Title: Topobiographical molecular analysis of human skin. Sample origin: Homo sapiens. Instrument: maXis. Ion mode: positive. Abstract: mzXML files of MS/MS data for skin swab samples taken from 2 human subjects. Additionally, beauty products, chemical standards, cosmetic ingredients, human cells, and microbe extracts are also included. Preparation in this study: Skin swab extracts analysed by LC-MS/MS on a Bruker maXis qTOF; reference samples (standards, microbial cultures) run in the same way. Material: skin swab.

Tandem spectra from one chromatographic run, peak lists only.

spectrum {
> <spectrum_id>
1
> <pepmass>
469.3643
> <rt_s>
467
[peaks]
133.085=76
177.111=97
188.125=163
298.170=78
340.208=142
348.722=150
351.198=80
460.846=999
461.349=606
461.850=171
463.323=365
463.827=295
466.326=185
469.359=410
}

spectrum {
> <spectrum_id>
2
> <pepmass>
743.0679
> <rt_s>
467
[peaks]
115.111=273
117.090=120
173.152=542
231.194=270
233.173=140
234.175=77
269.719=102
289.237=100
298.733=150
299.242=77
327.758=126
349.261=67
414.839=71
743.059=999
}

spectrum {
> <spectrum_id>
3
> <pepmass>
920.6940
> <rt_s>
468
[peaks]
321.929=128
341.932=56
383.311=65
453.949=65
454.934=71
463.269=59
543.961=65
565.961=139
657.969=58
677.976=234
789.991=275
790.995=56
903.659=70
920.690=999
}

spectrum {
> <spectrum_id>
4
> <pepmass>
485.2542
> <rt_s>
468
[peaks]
134.095=18
141.114=19
142.936=51
195.121=59
318.235=17
361.267=17
381.288=25
384.315=27
385.313=21
406.380=27
458.272=17
482.373=19
483.376=105
485.250=999
}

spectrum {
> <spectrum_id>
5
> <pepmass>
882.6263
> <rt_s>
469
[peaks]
102.065=45
115.109=135
142.936=74
173.152=147
175.133=45
405.298=57
485.249=809
486.254=267
487.253=45
861.631=57
878.666=152
879.675=144
880.683=60
882.619=999
}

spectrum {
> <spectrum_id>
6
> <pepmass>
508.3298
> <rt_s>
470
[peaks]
125.095=83
127.109=70
136.061=77
151.112=109
187.121=74
373.206=86
383.312=948
384.316=157
427.339=541
428.343=211
463.268=999
464.272=279
465.271=118
505.360=128
}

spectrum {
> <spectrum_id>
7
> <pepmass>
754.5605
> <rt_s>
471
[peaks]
115.111=99
117.089=61
173.153=129
175.134=39
231.195=59
233.175=32
743.059=56
743.557=45
744.062=30
750.540=296
751.571=891
752.074=999
752.574=629
754.551=563
}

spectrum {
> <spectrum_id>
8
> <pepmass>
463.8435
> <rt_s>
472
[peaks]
115.109=117
173.153=268
175.131=98
214.154=189
231.196=141
243.172=180
301.218=104
383.312=999
384.316=145
452.850=200
453.351=123
455.328=453
455.828=267
463.840=448
}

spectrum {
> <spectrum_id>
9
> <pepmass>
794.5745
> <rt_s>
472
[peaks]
121.102=33
173.160=33
181.152=37
286.186=36
291.220=33
485.252=43
771.519=40
774.593=36
790.613=145
791.548=57
791.620=137
791.906=37
792.610=37
794.566=999
}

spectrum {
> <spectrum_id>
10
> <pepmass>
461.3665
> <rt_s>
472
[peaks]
115.110=219
173.153=300
214.154=233
243.176=197
361.329=253
362.335=194
378.355=130
383.312=999
384.315=166
452.850=367
453.352=156
453.857=118
455.326=489
455.834=277
}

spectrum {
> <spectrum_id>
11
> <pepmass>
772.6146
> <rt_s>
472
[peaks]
125.139=83
134.086=102
177.115=91
221.135=117
270.224=102
278.728=91
313.310=98
327.772=95
357.338=117
547.332=87
705.519=117
727.559=117
728.544=102
772.611=999
}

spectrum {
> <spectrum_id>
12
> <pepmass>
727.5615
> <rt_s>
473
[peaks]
131.069=199
133.086=712
161.114=168
177.111=460
221.136=252
225.253=172
265.161=221
309.193=225
313.309=362
397.238=181
503.306=221
683.528=181
723.482=199
727.553=999
}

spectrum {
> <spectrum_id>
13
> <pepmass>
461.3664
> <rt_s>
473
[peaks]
115.111=343
173.154=681
231.194=192
243.173=252
272.198=220
301.223=192
361.328=195
379.356=175
383.313=699
384.311=275
452.850=587
453.353=398
455.326=999
455.829=392
}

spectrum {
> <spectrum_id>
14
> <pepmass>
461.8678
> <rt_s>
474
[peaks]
115.112=369
173.153=592
185.135=269
214.154=392
231.196=365
241.197=311
243.171=258
362.330=280
383.312=999
452.850=596
453.353=634
455.326=749
455.829=611
461.866=223
}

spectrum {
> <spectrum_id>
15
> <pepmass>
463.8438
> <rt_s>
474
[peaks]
117.089=184
173.152=469
175.132=249
214.155=290
243.178=228
272.197=249
301.215=188
383.309=481
445.370=171
452.848=179
453.350=273
455.326=999
455.828=689
463.844=685
}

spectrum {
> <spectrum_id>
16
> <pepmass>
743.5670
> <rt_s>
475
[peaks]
115.111=244
117.091=268
133.085=101
173.153=542
231.194=306
233.172=200
269.720=157
289.235=202
298.738=153
299.240=103
327.758=186
356.778=174
444.339=98
743.561=999
}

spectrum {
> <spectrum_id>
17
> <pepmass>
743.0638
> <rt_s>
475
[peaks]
115.110=249
117.091=143
159.136=86
173.152=460
174.158=71
231.195=295
233.172=171
269.717=167
272.198=71
289.234=129
299.245=77
327.759=146
385.801=107
743.059=999
}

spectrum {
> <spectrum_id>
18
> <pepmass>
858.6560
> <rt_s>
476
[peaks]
117.089=80
231.190=137
233.170=73
253.208=77
269.711=156
289.244=77
299.732=73
319.755=102
429.269=73
529.279=156
587.348=73
841.618=220
842.625=147
858.648=999
}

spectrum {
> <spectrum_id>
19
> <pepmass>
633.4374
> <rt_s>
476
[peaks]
169.193=12
177.110=22
186.124=16
216.024=13
221.138=13
319.908=14
323.152=17
362.185=16
427.331=27
505.323=13
554.461=13
631.415=16
631.481=35
633.433=999
}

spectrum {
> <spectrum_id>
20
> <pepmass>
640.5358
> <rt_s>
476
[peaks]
112.083=70
117.094=66
133.085=121
141.114=128
177.109=176
221.138=99
269.280=57
313.307=105
357.330=119
371.229=61
515.395=63
559.418=94
595.475=129
640.533=999
}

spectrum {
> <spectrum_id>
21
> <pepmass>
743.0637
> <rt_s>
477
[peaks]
115.110=205
117.090=134
173.154=248
174.156=73
175.133=82
231.195=209
233.173=95
250.201=65
269.720=107
289.235=134
298.737=118
327.759=65
347.275=56
743.058=999
}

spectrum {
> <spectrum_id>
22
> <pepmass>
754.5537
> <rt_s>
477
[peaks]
115.110=129
117.090=80
173.152=215
174.156=31
231.194=49
233.173=58
743.062=32
743.564=34
744.066=34
751.381=30
751.573=831
752.074=999
752.575=460
754.553=583
}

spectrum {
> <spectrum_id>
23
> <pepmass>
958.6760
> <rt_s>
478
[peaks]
193.133=77
197.087=93
199.094=77
311.291=999
312.295=267
341.173=85
378.978=85
529.279=166
530.275=133
681.438=81
941.638=109
942.661=89
955.627=105
958.667=498
}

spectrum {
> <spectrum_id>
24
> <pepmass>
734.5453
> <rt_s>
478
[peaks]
115.110=298
116.115=138
117.089=378
173.152=999
175.132=176
231.193=429
232.195=154
233.173=480
289.235=285
291.218=259
349.261=144
405.321=266
407.294=327
734.547=154
}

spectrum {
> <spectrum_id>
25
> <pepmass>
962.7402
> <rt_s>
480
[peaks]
115.112=110
123.119=105
153.066=100
167.171=100
229.208=110
231.191=135
311.292=999
312.292=190
475.403=130
529.277=150
945.698=115
947.667=140
959.989=105
960.968=110
}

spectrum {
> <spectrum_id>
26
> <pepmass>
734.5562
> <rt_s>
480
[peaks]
115.110=261
117.090=378
118.093=105
173.117=105
173.153=999
175.129=404
231.193=422
233.172=179
289.234=237
291.217=322
349.257=182
407.294=158
731.529=806
732.532=516
}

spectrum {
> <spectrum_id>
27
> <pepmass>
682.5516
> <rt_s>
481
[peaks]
95.085=84
125.130=110
133.082=77
233.171=55
255.088=55
365.139=75
415.284=68
559.424=57
603.441=92
604.452=68
665.521=264
666.521=132
679.511=57
682.545=999
}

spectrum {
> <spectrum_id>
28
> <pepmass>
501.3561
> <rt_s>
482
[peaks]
117.088=59
131.086=62
143.107=76
195.123=57
204.155=59
214.152=67
232.207=59
295.681=76
315.215=65
405.354=364
406.357=73
439.307=67
499.401=62
501.351=999
}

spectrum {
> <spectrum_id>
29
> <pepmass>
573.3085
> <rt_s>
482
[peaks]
116.082=52
125.928=44
141.113=46
142.939=127
169.962=60
173.152=42
174.145=44
405.292=46
453.353=60
454.359=76
494.443=74
497.337=52
553.447=88
573.302=999
}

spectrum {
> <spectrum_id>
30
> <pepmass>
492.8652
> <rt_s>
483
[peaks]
115.111=288
117.090=278
173.152=476
214.155=211
231.195=211
243.176=258
481.871=689
482.372=286
484.347=752
484.851=326
485.347=278
490.390=254
490.887=245
492.861=999
}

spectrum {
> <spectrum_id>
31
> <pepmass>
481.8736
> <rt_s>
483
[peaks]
115.111=187
117.091=220
173.152=647
175.133=128
214.153=134
231.194=373
233.173=134
243.173=169
269.719=154
289.234=151
327.759=110
463.399=999
464.402=226
481.869=234
}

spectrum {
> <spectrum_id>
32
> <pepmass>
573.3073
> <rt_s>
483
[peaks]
95.086=35
131.008=37
142.937=88
151.035=45
221.075=37
261.205=37
265.036=35
307.171=39
453.356=77
469.350=41
494.444=169
495.446=63
553.457=44
573.304=999
}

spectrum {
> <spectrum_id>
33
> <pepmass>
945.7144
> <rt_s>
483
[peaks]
115.112=118
173.153=249
175.131=83
231.194=134
289.236=80
453.351=69
471.364=334
472.368=115
473.370=41
551.316=45
573.302=999
574.308=205
575.303=111
945.712=48
}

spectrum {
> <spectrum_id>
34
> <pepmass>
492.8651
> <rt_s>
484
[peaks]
115.112=329
173.152=495
214.153=157
231.194=226
272.195=172
481.871=456
482.374=293
482.871=189
484.347=453
484.849=330
485.347=151
490.382=147
490.884=155
492.862=999
}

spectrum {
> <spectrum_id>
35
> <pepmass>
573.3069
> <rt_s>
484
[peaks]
142.939=57
177.113=38
267.206=38
299.296=37
425.330=41
449.376=53
453.360=56
469.348=116
470.349=59
494.440=215
495.447=190
520.157=38
571.046=40
573.302=999
}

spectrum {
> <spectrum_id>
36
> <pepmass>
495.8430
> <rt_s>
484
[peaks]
115.111=329
117.091=144
173.152=311
214.154=323
243.175=217
272.196=251
272.696=154
484.346=551
484.850=490
485.350=271
492.862=837
493.364=999
493.865=433
495.841=735
}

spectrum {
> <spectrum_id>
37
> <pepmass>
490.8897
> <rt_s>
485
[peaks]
115.111=432
117.089=218
173.152=658
214.154=224
231.195=196
243.177=238
272.195=154
481.870=999
482.370=688
482.871=228
484.348=706
484.849=419
485.346=189
490.885=190
}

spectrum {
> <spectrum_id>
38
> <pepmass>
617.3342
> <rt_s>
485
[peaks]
142.936=59
167.071=61
170.961=44
216.190=47
239.087=66
361.050=42
469.357=44
470.349=44
494.437=56
497.381=213
498.388=42
538.465=105
539.472=56
617.328=999
}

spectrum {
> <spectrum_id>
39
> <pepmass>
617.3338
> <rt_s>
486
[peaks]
117.088=22
142.936=44
239.083=23
265.100=26
283.110=31
301.028=33
494.439=38
495.435=26
497.381=64
513.383=31
537.389=25
538.461=105
615.438=24
617.330=999
}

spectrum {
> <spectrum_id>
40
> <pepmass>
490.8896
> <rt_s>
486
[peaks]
115.111=358
173.153=544
214.153=201
231.194=184
243.174=201
269.719=198
298.737=170
481.869=999
482.372=605
482.875=184
484.347=668
484.849=366
485.351=155
490.885=192
}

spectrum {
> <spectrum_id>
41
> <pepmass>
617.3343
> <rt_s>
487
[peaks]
142.938=33
151.035=32
239.086=55
265.105=15
405.298=16
449.319=22
497.378=91
498.379=33
513.370=19
514.376=23
537.370=24
538.465=95
539.470=27
617.329=999
}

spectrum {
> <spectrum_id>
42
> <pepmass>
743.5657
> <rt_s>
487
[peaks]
115.111=222
117.091=159
173.153=586
231.194=265
233.173=166
269.718=145
289.235=99
298.739=110
299.239=78
311.293=597
312.298=208
327.762=128
385.800=119
743.562=999
}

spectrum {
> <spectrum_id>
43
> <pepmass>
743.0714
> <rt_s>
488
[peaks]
115.111=311
117.091=208
173.153=999
174.156=156
175.129=220
231.194=339
233.174=329
269.720=233
272.196=161
289.238=201
298.739=212
311.293=389
327.761=172
357.786=133
}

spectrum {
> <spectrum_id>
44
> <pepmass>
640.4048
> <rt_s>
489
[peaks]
173.151=37
243.176=33
370.262=35
515.390=440
516.396=129
517.399=44
559.417=999
560.420=262
561.422=101
594.436=45
594.942=42
596.903=47
638.479=40
638.522=37
}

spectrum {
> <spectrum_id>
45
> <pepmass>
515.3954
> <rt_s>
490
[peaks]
105.032=83
109.067=76
111.046=87
177.090=108
213.161=87
222.148=90
261.993=87
266.173=83
272.211=83
290.243=87
297.220=142
476.926=108
513.351=125
515.388=999
}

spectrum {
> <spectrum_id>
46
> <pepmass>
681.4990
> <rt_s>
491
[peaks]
133.084=87
337.099=69
365.136=118
559.416=576
560.423=166
582.487=94
598.484=290
599.489=201
603.442=999
604.444=359
639.365=72
678.335=105
679.332=79
681.492=353
}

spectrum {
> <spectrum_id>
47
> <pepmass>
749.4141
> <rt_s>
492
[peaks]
115.110=243
173.152=803
214.153=258
231.193=352
233.173=286
241.199=154
243.175=210
269.718=370
289.236=197
298.738=217
629.459=240
743.055=164
743.559=153
749.407=999
}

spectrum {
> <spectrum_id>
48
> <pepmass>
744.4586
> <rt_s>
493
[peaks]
115.110=157
117.090=144
173.153=367
175.132=91
214.154=108
231.194=169
233.174=171
243.176=91
269.717=136
289.236=107
629.457=96
647.470=999
648.473=341
649.475=128
}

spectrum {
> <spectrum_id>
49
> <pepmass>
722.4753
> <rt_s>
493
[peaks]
173.114=68
181.149=84
541.408=54
598.477=97
603.447=56
625.491=221
626.514=364
627.525=172
641.457=59
642.514=999
643.516=596
644.521=152
647.466=328
719.333=52
}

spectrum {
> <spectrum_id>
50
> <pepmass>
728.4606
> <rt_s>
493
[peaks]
173.120=85
195.155=37
253.148=32
335.214=34
603.443=999
604.446=470
605.450=134
627.523=53
628.513=33
645.513=55
647.469=883
648.471=309
649.477=85
650.468=41
}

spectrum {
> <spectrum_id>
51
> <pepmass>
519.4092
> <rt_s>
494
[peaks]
115.112=155
117.091=181
173.151=273
175.132=157
231.196=142
233.172=175
269.716=151
298.740=134
311.293=160
510.892=999
511.393=714
511.895=271
513.367=283
519.403=815
}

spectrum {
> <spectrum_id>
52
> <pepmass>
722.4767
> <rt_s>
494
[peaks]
291.199=29
337.314=33
598.487=41
625.490=122
626.517=183
627.532=96
628.522=38
642.513=999
643.515=506
644.516=57
647.466=197
648.468=29
661.361=34
719.447=32
}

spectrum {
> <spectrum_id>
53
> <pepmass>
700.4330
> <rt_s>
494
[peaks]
142.939=22
233.170=24
239.083=45
243.116=35
300.249=21
585.431=182
601.421=27
603.443=999
604.444=261
605.449=60
619.418=47
620.421=28
621.415=29
625.436=23
}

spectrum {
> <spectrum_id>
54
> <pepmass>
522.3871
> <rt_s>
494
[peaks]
115.111=327
117.090=222
173.152=508
231.195=228
311.294=316
510.889=681
511.392=723
511.892=322
513.369=480
513.868=382
519.406=734
519.906=521
520.408=371
522.384=999
}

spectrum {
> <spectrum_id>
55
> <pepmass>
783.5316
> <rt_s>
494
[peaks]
111.117=42
121.098=38
301.270=43
628.480=40
669.504=50
670.515=50
686.540=999
687.544=484
688.547=93
691.495=974
692.492=80
707.464=60
766.494=38
780.573=38
}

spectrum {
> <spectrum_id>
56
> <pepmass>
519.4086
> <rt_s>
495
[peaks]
115.111=180
173.153=434
231.193=120
233.173=93
243.176=94
269.718=180
298.740=107
510.891=999
511.393=557
511.892=179
512.393=89
513.368=313
513.870=157
519.404=679
}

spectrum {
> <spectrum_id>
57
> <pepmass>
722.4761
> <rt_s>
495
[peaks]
145.118=58
175.130=39
177.125=42
181.145=42
195.166=39
625.491=107
626.508=67
627.517=84
628.498=40
628.539=53
642.514=999
643.515=348
644.521=90
647.468=160
}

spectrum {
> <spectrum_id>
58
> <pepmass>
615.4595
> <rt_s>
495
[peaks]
102.067=107
124.083=126
131.105=103
133.084=280
177.113=182
537.440=126
599.426=138
606.945=190
607.444=146
612.503=114
613.370=114
613.426=162
613.500=126
615.455=999
}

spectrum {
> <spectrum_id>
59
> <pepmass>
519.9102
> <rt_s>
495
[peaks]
115.110=166
117.090=110
173.153=373
214.153=109
231.194=177
243.175=76
269.718=127
298.738=94
510.891=999
511.392=732
511.893=234
513.368=421
513.871=192
519.906=445
}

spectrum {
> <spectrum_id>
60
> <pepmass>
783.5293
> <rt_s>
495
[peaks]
133.086=57
173.162=43
205.079=40
352.219=55
604.357=41
669.490=41
686.540=999
687.541=506
688.544=110
691.496=834
692.506=167
707.469=90
766.490=46
781.101=55
}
